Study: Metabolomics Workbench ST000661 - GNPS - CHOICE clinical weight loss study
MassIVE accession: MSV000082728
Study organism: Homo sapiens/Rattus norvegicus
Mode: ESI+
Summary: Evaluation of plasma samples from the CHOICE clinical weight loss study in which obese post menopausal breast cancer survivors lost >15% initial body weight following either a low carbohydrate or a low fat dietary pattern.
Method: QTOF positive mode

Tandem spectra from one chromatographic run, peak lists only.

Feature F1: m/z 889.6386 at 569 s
261.223 5
277.216 5
279.232 5
574.487 8
575.502 45
576.506 78
577.519 10
578.524 13
579.532 5
589.480 14
590.482 17
591.497 26
592.500 45
597.488 4
598.489 8
615.497 50
616.500 100
617.512 7
618.516 6
746.602 6
854.727 29
872.740 76

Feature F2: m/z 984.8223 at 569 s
311.238 2
313.254 2
329.248 3
339.287 3
505.392 2
577.515 2
601.519 2
603.533 37
605.547 3
649.512 5
651.536 7
653.550 3
655.564 2
665.512 5
667.528 12
669.542 3
849.691 2
931.773 10
933.789 26
949.785 16
966.809 8
984.821 100

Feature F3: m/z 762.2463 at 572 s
105.073 21
121.103 22
184.083 79
264.268 66
265.271 82
266.274 50
281.266 34
465.419 44
467.410 33
491.403 100
503.513 91
504.501 11
505.520 23
519.465 23
547.477 12
575.513 12

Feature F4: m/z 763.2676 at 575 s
184.072 3
184.080 4
239.236 3
264.270 100
268.276 3
280.262 10
463.378 9
465.396 19
467.408 34
491.407 44
502.495 42
503.500 6
519.441 9
575.496 35
575.515 19
758.730 5

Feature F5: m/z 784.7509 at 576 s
262.253 4
264.270 36
280.265 2
500.484 1
502.499 26
528.514 2
782.273 1
784.754 100

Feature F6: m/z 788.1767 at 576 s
184.076 10
262.253 10
263.254 5
264.270 100
264.750 4
265.272 28
266.271 14
280.259 7
282.278 5
491.414 7
493.397 4
493.421 5
493.435 7
500.486 6
502.510 22
503.510 8
504.511 26
529.523 4
599.501 4
601.525 4
601.573 6
784.743 5

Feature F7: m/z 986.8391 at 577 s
577.510 3
603.535 6
605.543 4
606.553 2
607.567 3
613.485 6
617.514 2
631.563 3
651.530 2
653.546 4
655.564 4
657.579 10
667.528 4
669.547 3
671.557 6
811.677 3
933.789 7
935.802 24
951.800 18
968.824 6
969.652 2
986.836 100

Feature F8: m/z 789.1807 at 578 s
184.073 19
250.251 10
263.255 9
268.266 21
283.285 9
467.420 11
489.392 23
491.409 100
491.459 17
493.421 6
493.430 13
493.443 6
495.440 6
503.498 12
517.423 12
575.512 9
587.496 10
599.500 48
599.529 6
601.510 13
601.535 14
771.657 33

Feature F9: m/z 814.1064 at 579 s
184.073 100
262.252 60
263.253 53
264.267 40
265.267 40
467.401 15
467.418 75
483.390 23
515.401 36
519.442 16
519.466 24
529.524 32
530.523 24
541.424 20
575.500 17
599.501 17
625.514 9
799.677 50
799.712 40

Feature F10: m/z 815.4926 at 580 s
467.409 32
468.414 38
479.413 21
481.424 63
491.413 19
505.421 20
507.439 13
517.423 17
519.439 100
521.456 12
533.457 16
542.430 12
547.469 17
561.487 48
575.502 35
576.510 21
577.517 20
589.514 17
599.503 54
626.520 13
798.666 15
799.685 27

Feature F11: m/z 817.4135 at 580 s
263.237 5
517.423 11
518.428 2
519.440 100
520.443 20
521.455 7
545.454 3
547.470 3
571.469 3
573.486 3
599.502 64
600.506 15
601.517 8
602.520 2
781.667 3
799.680 21
800.683 8

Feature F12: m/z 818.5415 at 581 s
263.237 4
264.240 4
517.424 4
518.428 11
519.439 49
520.444 100
521.447 81
522.458 7
523.462 5
546.456 3
547.465 3
548.475 3
573.480 4
599.503 17
600.506 63
601.510 73
602.521 8
603.525 9
783.675 5
800.684 9
801.687 45
816.118 3

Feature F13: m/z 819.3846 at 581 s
263.237 4
264.240 4
517.421 3
518.424 9
519.438 44
520.444 94
521.447 100
522.453 14
523.462 6
546.458 4
547.462 4
572.474 3
573.480 4
575.492 4
599.502 13
600.505 52
601.508 83
602.517 14
603.524 11
783.670 5
801.684 41
802.688 7

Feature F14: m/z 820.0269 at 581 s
263.237 3
264.240 4
518.428 7
519.437 27
520.443 69
521.447 100
522.451 76
523.463 8
524.464 6
548.471 4
549.477 3
573.479 3
574.483 5
599.499 4
600.506 25
601.509 61
602.514 76
603.524 9
604.527 9
784.676 6
802.690 58
817.121 5

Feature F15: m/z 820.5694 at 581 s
519.438 20
520.443 58
521.446 100
522.449 85
523.456 39
524.464 7
536.432 6
546.452 5
547.461 5
548.473 7
575.491 6
577.505 5
599.495 5
600.503 15
601.509 45
602.512 81
603.517 47
604.529 7
605.530 7
785.703 5
802.689 13
803.690 40

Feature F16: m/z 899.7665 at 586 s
277.216 5
279.232 1
545.452 1
571.475 1
577.512 1
579.534 1
591.498 1
593.508 1
599.501 1
601.519 1
602.510 1
603.533 8
605.548 10
615.495 22
616.501 1
617.511 24
619.468 1
619.529 5
643.529 2
647.505 1
881.758 3
899.759 100

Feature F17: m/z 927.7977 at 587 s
277.216 3
369.336 1
597.484 4
599.496 1
603.529 3
605.542 1
615.498 16
616.509 1
617.510 5
619.524 5
621.481 1
623.495 1
633.580 14
643.527 4
645.542 12
671.550 1
787.683 1
803.669 1
827.700 1
909.789 8
924.847 1
927.795 100

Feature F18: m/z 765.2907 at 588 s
85.103 7
211.204 5
465.387 6
465.405 12
467.411 100
491.416 28
493.426 69
519.432 25
520.437 29
521.460 29
547.461 13
549.488 30
575.497 37
576.499 28
577.517 43
577.534 17
580.558 17

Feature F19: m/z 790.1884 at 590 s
264.263 18
264.272 36
265.274 91
266.279 100
491.410 95
492.411 33
493.428 25
504.501 75
505.491 8
505.507 17
519.441 34
532.543 9
575.514 18
603.549 18

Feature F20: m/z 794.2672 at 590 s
263.237 5
264.240 3
491.407 5
492.413 9
493.425 16
494.428 27
495.440 53
496.444 85
519.440 45
520.443 86
521.454 4
522.457 7
547.471 19
548.475 48
550.489 3
575.502 37
576.506 100
577.509 3
578.518 4
603.532 8
604.536 29
776.682 5

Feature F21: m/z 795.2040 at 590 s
263.237 4
492.413 9
493.419 15
494.428 22
495.436 45
496.444 78
497.447 71
519.440 22
520.444 70
521.447 84
522.457 5
523.464 6
547.470 8
548.475 29
549.479 41
575.500 16
576.506 66
577.509 100
603.535 4
604.538 13
605.540 28
777.681 4

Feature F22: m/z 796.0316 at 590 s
492.411 7
493.417 16
494.425 25
495.436 40
496.442 78
497.447 97
498.450 64
519.440 11
520.444 48
521.447 96
522.450 78
548.473 20
549.478 43
550.481 40
575.504 7
576.505 40
577.509 90
578.512 100
604.537 8
605.540 22
606.542 32
778.692 8

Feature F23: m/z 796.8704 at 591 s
493.415 11
494.424 22
495.430 34
496.440 60
497.443 100
498.449 86
499.451 51
520.442 35
521.445 79
522.450 91
523.450 63
549.475 25
550.481 43
551.483 30
576.508 20
577.507 67
578.511 98
579.513 87
605.537 15
606.543 26
607.546 24
779.690 11

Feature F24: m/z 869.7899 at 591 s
203.180 5
269.226 6
285.243 7
287.237 8
288.241 4
337.274 6
338.277 5
547.471 63
548.475 100
570.457 5
571.471 15
572.474 31
574.488 8
598.489 6
599.504 4
600.506 9
601.517 5
602.521 12
623.501 13
624.505 31
834.702 4
852.715 40

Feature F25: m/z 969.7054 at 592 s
116.968 7
195.036 100
269.228 4
287.236 5
313.268 3
337.270 5
599.504 10
623.498 14
624.498 22
647.504 24
648.505 36
649.519 5
656.557 6
668.522 4
671.519 7
672.495 7
824.669 6
934.812 4
952.720 5
952.757 7
952.792 4
969.698 19

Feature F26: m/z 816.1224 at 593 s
184.074 40
262.255 57
262.267 11
263.256 56
264.266 57
265.270 100
266.290 15
530.518 16
532.536 54
533.549 32
557.542 11
558.543 53
559.554 22
559.580 6
575.505 22
599.501 11
600.509 9
813.193 13

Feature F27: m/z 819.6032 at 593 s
183.174 3
263.237 8
264.240 4
265.252 3
519.439 66
520.442 77
521.454 79
522.457 87
545.454 18
546.458 31
547.470 22
548.473 37
573.486 21
574.489 40
575.501 15
576.504 30
601.517 59
602.520 100
604.534 5
784.686 6
802.697 28
817.126 5

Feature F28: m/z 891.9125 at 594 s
277.218 8
547.484 7
576.505 16
577.516 52
578.523 100
579.522 37
580.523 43
590.490 13
591.497 37
592.500 53
593.515 11
594.511 17
603.523 8
604.529 9
606.552 11
611.462 7
617.514 37
618.516 92
856.747 7
873.723 12
874.755 74
888.882 12

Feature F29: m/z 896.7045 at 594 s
203.179 6
269.226 6
287.237 9
288.240 7
311.258 7
312.262 5
337.274 11
338.277 8
573.486 44
574.489 100
575.493 94
597.481 29
598.489 52
599.496 86
600.505 27
601.510 39
623.499 12
624.505 24
625.507 31
861.721 9
878.734 6
879.734 99

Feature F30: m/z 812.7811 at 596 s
95.090 1
184.075 1
262.253 22
264.271 4
280.270 1
392.385 1
528.520 1
530.531 2
556.548 6
584.581 2
612.605 12
627.532 5
801.707 1
810.083 1
810.213 1
812.783 100
